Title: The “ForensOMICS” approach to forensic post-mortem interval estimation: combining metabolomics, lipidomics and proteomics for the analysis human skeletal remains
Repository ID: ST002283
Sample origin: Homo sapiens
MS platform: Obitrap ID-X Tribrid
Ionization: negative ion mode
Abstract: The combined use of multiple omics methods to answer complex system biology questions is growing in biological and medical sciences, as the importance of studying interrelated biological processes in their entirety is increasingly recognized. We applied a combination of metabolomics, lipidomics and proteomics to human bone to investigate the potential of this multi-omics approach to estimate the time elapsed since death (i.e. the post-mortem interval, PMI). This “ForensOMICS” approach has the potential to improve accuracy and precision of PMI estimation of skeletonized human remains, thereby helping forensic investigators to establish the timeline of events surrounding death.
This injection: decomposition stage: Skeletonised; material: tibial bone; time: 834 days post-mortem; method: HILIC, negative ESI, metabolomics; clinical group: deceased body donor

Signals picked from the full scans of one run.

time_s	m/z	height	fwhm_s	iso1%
95	897.408	7.1e4	4	-
95	941.439	6.2e4	5	-
95	812.394	5.3e4	4	-
95	1088.500	3.9e4	4	-
96	619.258	9.1e4	5	-
96	1061.496	8.6e4	5	-
96	932.448	6.6e4	6	-
96	729.358	5.4e4	4	-
96	1025.982	4.6e4	6	-
96	748.398	4.2e4	4	-
97	734.347	1.1e5	7	-
97	582.323	9.4e4	12	-
97	388.160	9.0e4	3	-
97	696.333	7.8e4	4	-
97	942.433	7.8e4	5	-
97	423.164	6.9e4	5	-
97	909.449	6.5e4	5	-
97	583.228	1.7e5	4	-
97	526.207	1.4e5	4	-
97	682.412	1.3e5	4	-
97	583.344	1.1e5	6	-
97	669.319	1.1e5	6	-
97	710.348	1.1e5	5	-
97	851.425	1.1e5	5	-
97	722.346	1.0e5	8	-
97	665.291	1.0e5	7	-
97	535.384	9.4e4	5	-
97	1027.485	8.9e4	6	-
97	833.417	8.2e4	8	-
97	765.390	7.0e4	5	-
97	896.444	7.0e4	5	-
97	861.411	6.8e4	6	-
97	1042.500	6.0e4	5	-
98	622.355	2.0e5	4	-
98	538.262	1.9e5	5	-
98	653.325	1.9e5	5	-
98	736.364	1.8e5	5	-
98	554.256	1.7e5	4	-
98	784.361	1.7e5	5	-
98	608.257	1.7e5	6	40
98	695.242	1.6e5	3	-
98	544.311	1.6e5	6	-
98	625.294	1.6e5	4	-
98	707.336	1.6e5	5	63
98	710.313	1.6e5	7	-
98	566.292	1.5e5	9	-
98	640.293	1.5e5	4	-
98	554.200	1.4e5	4	-
98	624.298	1.4e5	5	-
98	566.256	1.3e5	7	-
98	691.303	1.3e5	3	-
98	831.398	1.3e5	2	-
98	821.414	1.3e5	7	-
98	555.313	1.3e5	11	-
98	681.320	1.2e5	6	-
98	766.373	1.2e5	5	-
98	927.422	1.2e5	6	-
98	606.323	1.2e5	10	-
98	555.239	1.2e5	5	-
98	616.350	1.2e5	5	-
98	655.305	1.2e5	7	-
98	724.361	1.1e5	7	-
98	773.326	1.1e5	4	-
98	687.283	1.1e5	4	-
98	649.330	1.1e5	8	-
98	824.487	1.1e5	4	-
98	814.372	1.1e5	4	-
98	637.294	1.1e5	8	-
98	575.245	1.0e5	5	-
98	694.350	1.0e5	7	-
98	585.227	1.0e5	3	-
98	611.314	9.8e4	5	-
98	844.383	9.8e4	5	-
98	793.385	9.3e4	8	-
98	446.201	9.3e4	4	-
98	440.177	9.3e4	5	-
98	601.247	9.2e4	4	-
98	456.190	8.9e4	3	-
98	527.208	8.9e4	2	-
98	754.371	8.6e4	5	-
98	752.357	8.5e4	3	-
98	499.214	8.5e4	4	-
98	543.313	8.4e4	10	-
98	823.392	8.0e4	4	-
98	515.211	7.5e4	4	-
98	828.388	7.3e4	8	-
98	653.291	7.2e4	4	-
98	615.297	7.0e4	7	-
98	499.232	6.6e4	6	-
98	382.171	2.1e5	7	-
98	612.298	2.0e5	9	37
98	485.235	1.8e5	5	-
98	667.340	1.7e5	8	-
98	584.267	1.6e5	5	-
98	679.341	1.6e5	6	-
98	387.113	1.6e5	6	-
98	639.309	1.5e5	4	-
98	439.193	1.5e5	4	-
98	354.177	1.4e5	5	-
98	594.287	1.4e5	6	-
